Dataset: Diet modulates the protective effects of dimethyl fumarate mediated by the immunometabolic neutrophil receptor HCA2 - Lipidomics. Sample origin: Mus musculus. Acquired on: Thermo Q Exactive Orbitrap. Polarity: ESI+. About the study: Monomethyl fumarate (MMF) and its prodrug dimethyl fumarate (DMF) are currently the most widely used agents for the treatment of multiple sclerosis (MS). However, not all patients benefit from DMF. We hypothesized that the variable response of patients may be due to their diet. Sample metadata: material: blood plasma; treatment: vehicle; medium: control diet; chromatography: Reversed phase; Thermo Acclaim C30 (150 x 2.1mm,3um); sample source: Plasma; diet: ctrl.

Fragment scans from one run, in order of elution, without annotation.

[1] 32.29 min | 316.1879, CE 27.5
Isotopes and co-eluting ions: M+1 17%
316.190   100, 91.952   7, 256.266   4, 97.939   3, 132.162   3

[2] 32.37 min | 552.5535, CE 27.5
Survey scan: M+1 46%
492.498   100, 91.954   3, 91.948   2

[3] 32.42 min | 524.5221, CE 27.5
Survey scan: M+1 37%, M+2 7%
464.466   100, 91.950   4, 405.838   2, 91.955   2, 506.509   2, 240.174   2

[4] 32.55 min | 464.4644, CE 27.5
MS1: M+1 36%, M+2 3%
464.466   100, 91.950   7, 91.955   4, 150.916   4, 73.029   4

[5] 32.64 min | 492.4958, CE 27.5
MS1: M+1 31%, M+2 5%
492.498   100, 91.952   14, 419.276   7, 146.983   6, 174.945   6, 222.892   6, 64.902   6, 65.932   5

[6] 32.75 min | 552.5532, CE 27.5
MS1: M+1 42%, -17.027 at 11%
492.497   100

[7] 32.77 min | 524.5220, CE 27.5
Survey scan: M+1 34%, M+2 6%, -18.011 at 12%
464.466   100, 91.954   4, 524.519   3

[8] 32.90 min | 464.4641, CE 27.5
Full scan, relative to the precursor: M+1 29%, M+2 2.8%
464.466   100, 91.951   11, 202.846   4, 249.169   4, 52.996   3

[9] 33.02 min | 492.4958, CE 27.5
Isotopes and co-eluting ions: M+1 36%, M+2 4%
492.498   100, 91.950   13, 419.728   6, 396.203   5, 458.005   5, 175.984   5, 84.079   4

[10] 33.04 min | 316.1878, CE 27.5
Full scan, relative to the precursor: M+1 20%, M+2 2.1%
316.189   100, 91.950   5, 179.666   3, 62.157   3, 66.639   3, 74.552   3, 54.476   3, 59.525   3

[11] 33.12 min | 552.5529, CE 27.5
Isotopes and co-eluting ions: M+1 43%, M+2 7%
492.497   100, 91.951   5

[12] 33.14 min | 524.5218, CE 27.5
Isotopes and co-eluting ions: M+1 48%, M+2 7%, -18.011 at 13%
464.466   100, 91.953   4, 214.966   2, 91.948   2, 513.545   2

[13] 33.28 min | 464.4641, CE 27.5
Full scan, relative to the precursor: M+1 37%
464.466   100, 91.950   10, 456.818   5, 91.955   4

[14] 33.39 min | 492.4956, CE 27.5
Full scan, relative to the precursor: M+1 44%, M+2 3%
492.497   100, 91.954   12, 91.948   6, 487.001   6, 320.205   5, 280.274   5, 294.244   5

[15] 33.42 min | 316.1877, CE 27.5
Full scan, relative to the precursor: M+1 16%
316.189   100, 256.265   6, 252.930   5, 91.953   4

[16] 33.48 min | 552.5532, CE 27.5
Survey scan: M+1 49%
492.498   100, 91.950   5, 492.559   2

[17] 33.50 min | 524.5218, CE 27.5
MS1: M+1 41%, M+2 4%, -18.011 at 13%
464.466   100, 91.953   5, 464.564   2

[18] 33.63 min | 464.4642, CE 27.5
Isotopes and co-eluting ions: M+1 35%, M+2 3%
464.467   100, 233.044   5, 184.167   5, 319.044   4, 456.509   4, 218.780   4

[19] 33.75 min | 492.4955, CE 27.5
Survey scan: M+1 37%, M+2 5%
492.497   100, 91.951   15, 394.901   7, 416.803   6, 232.104   5, 377.735   5, 171.026   5, 65.040   4, 62.988   4

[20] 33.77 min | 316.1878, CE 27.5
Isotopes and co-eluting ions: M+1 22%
316.189   100, 91.951   6, 250.973   4, 74.023   3

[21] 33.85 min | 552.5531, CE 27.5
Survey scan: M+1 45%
492.497   100, 492.570   4, 91.950   3, 275.187   2

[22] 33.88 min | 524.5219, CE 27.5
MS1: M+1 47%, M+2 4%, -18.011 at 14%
464.466   100, 91.952   5, 405.838   2

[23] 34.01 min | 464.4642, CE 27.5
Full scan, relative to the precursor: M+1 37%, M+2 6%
464.467   100, 91.951   8, 341.088   4, 240.829   4, 185.215   4, 53.926   4, 60.919   3

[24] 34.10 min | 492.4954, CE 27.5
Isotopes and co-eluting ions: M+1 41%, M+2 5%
492.497   100, 91.949   10, 91.954   9, 391.819   6, 59.907   4

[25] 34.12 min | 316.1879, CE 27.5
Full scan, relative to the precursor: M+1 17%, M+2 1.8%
316.189   100, 91.952   6, 260.126   4, 256.263   4, 224.122   3, 175.943   3

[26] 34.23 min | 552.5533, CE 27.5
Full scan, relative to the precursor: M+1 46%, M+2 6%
492.497   100, 91.952   5

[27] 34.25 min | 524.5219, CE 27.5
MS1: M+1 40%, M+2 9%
464.466   100, 91.949   3

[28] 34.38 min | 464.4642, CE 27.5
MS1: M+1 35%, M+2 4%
464.466   100, 91.951   8, 355.866   4, 165.042   4, 284.911   4, 190.012   4

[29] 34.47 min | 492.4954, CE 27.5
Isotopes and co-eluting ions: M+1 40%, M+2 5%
492.499   100, 91.953   7, 133.104   5, 480.268   4, 262.824   4, 175.882   4, 129.158   4, 132.838   4

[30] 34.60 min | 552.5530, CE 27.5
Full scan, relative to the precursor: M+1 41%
492.498   100, 91.951   4

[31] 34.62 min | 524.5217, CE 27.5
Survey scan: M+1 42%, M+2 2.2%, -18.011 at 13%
464.466   100, 91.948   3, 91.954   3, 524.526   3, 464.568   2, 360.841   2, 434.091   2

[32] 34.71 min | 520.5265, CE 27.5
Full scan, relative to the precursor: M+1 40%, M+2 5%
520.528   100, 91.952   34, 343.157   13, 305.058   13, 150.198   11, 50.958   9

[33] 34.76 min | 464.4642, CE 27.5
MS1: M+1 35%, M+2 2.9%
464.466   100, 91.951   11, 336.802   5, 241.934   5, 401.868   4, 377.073   4, 289.140   4, 99.002   4, 57.008   3

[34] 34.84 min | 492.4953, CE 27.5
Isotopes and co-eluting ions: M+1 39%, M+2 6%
492.498   100, 91.952   13, 183.121   5, 320.134   5, 374.895   5, 50.997   4, 61.018   4

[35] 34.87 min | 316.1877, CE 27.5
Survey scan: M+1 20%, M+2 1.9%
316.189   100, 256.264   7, 84.475   4, 260.127   4, 123.201   3, 81.793   3, 68.166   3, 65.152   3, 75.256   3, 64.474   3

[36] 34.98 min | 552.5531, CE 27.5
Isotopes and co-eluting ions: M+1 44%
492.498   100, 91.950   4, 213.875   2

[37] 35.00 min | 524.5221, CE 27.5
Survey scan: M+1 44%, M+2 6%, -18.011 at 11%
464.466   100, 91.952   4, 405.841   3, 524.520   3, 360.840   2

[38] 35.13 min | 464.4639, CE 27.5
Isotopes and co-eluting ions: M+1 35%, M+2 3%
464.466   100, 91.951   9, 296.795   5, 388.750   4, 131.055   4, 179.071   4, 73.874   4

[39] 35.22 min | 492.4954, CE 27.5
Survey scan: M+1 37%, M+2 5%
492.498   100, 91.950   8, 240.145   6, 127.168   6, 394.957   6, 331.222   5, 239.914   5, 100.861   5, 91.954   5

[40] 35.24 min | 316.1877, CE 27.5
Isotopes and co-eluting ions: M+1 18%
316.189   100, 91.952   4, 295.522   3, 167.472   3, 66.537   3, 95.148   3, 65.142   3, 57.680   3, 51.745   3

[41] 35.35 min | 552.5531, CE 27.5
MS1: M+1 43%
492.497   100, 552.547   2

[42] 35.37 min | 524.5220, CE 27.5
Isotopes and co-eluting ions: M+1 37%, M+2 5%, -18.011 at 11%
464.466   100, 91.949   2

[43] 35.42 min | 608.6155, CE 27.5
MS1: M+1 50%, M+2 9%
548.560   100, 91.953   9, 60.951   6, 580.688   4, 236.085   4, 365.868   4, 455.016   4, 424.964   4, 252.819   4, 530.340   4, 130.972   3

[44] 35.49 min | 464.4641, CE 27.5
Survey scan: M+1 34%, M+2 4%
464.466   100, 91.951   8, 148.074   4, 66.029   3

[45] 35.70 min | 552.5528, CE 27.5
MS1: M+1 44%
492.497   100, 91.952   3, 552.551   3, 492.421   2

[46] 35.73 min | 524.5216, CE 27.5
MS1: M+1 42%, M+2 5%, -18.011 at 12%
464.466   100, 91.950   3, 524.522   2

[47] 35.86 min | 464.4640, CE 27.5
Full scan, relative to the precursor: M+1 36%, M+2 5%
464.465   100, 91.952   8, 439.444   4, 118.015   4, 114.926   4, 208.249   3

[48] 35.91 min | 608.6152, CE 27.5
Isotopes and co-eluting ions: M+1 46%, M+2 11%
548.561   100, 91.952   12, 60.951   5, 502.893   4, 92.053   3, 143.920   3, 108.062   3

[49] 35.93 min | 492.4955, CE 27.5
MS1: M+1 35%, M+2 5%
492.498   100, 91.951   13, 460.996   6, 346.025   6, 431.695   6, 463.029   5, 149.155   5, 124.887   5, 241.914   5, 144.005   5, 88.891   4, 84.037   4, 77.974   4

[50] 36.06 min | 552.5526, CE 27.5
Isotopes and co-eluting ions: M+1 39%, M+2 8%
492.497   100, 91.950   3, 552.547   2

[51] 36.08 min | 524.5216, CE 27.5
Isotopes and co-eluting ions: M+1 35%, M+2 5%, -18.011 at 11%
464.466   100, 91.952   4

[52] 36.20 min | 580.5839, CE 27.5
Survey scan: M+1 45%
520.529   100, 91.954   6, 91.948   6, 520.450   5, 302.237   3, 529.679   3, 542.559   3, 119.131   3

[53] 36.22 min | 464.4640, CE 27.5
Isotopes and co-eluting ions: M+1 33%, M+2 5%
464.466   100, 91.949   8, 91.954   6, 236.731   4, 75.083   4

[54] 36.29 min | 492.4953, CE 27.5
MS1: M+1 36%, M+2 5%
492.497   100, 91.949   9, 308.963   5, 326.850   5, 238.759   5, 126.154   5, 409.834   4, 99.933   4

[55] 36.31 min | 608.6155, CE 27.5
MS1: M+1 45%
548.561   100, 91.952   11, 253.884   4, 111.916   3, 60.951   3

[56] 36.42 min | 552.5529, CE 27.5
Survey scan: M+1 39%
492.498   100, 91.952   4, 552.554   2

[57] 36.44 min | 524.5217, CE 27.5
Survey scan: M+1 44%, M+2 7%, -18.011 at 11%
464.466   100, 91.950   3

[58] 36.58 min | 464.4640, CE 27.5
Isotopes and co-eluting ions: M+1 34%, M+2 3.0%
464.466   100, 91.953   9, 207.822   5, 250.024   4, 210.843   4, 403.139   4, 180.151   4, 136.127   4

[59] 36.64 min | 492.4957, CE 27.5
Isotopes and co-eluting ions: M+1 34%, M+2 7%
492.498   100, 91.953   9, 420.769   5, 201.029   4, 193.767   4, 448.720   4, 142.888   4, 352.343   4, 74.930   4

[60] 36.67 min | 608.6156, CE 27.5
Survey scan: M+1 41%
548.561   100, 60.951   5, 91.954   4, 272.159   4, 161.939   3, 353.783   3

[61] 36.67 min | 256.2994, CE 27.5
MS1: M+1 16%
256.301   100, 60.081   2

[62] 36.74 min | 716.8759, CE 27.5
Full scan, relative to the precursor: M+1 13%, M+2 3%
240.968   100, 226.953   98, 91.953   36, 158.965   27, 172.981   24, 90.977   23, 450.145   17, 519.333   15, 472.195   15, 126.853   15, 124.858   14, 65.078   13, 58.977   12

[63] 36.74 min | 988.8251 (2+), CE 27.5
226.952   100, 376.942   67, 240.968   63, 444.930   53, 362.928   52, 430.915   36, 158.964   19, 580.908   11, 512.913   11, 1737.144   9, 940.257   8, 779.123   8, 349.945   7, 308.956   7, 368.741   6, 331.141   6, 153.088   5, 158.735   4

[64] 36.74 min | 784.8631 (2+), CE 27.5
226.952   100, 240.968   83, 376.943   29, 362.929   21, 944.861   12, 953.090   11, 172.980   11, 867.361   10, 643.184   10, 158.964   9, 375.516   9, 490.793   9, 196.507   7, 222.914   7, 183.205   6, 200.052   6, 132.738   5, 124.070   5

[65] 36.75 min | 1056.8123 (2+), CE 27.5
226.952   100, 444.931   71, 362.928   66, 376.941   61, 240.968   54, 430.916   49, 580.910   18, 308.957   17, 512.923   15, 158.965   13, 1376.119   13, 498.902   12, 1137.663   12, 617.744   10, 748.964   10, 362.715   10, 325.509   9, 228.950   7

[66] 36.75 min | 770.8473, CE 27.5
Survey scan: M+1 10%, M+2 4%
226.952   100, 158.965   15, 90.977   14, 91.951   14, 362.930   11, 430.908   7, 438.983   7, 703.525   7, 167.066   6, 533.587   6, 345.945   6, 268.278   6, 160.832   6, 124.910   5

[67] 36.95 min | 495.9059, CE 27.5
91.952   100, 245.922   36, 60.942   33, 76.100   30, 293.093   29, 114.000   27

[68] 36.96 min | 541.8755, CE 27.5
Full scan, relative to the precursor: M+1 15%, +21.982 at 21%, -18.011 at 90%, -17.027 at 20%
91.952   100, 531.326   41, 117.706   39, 262.666   37, 60.576   37, 201.213   36, 111.727   35, 85.450   31, 63.837   31, 57.244   31, 60.480   30
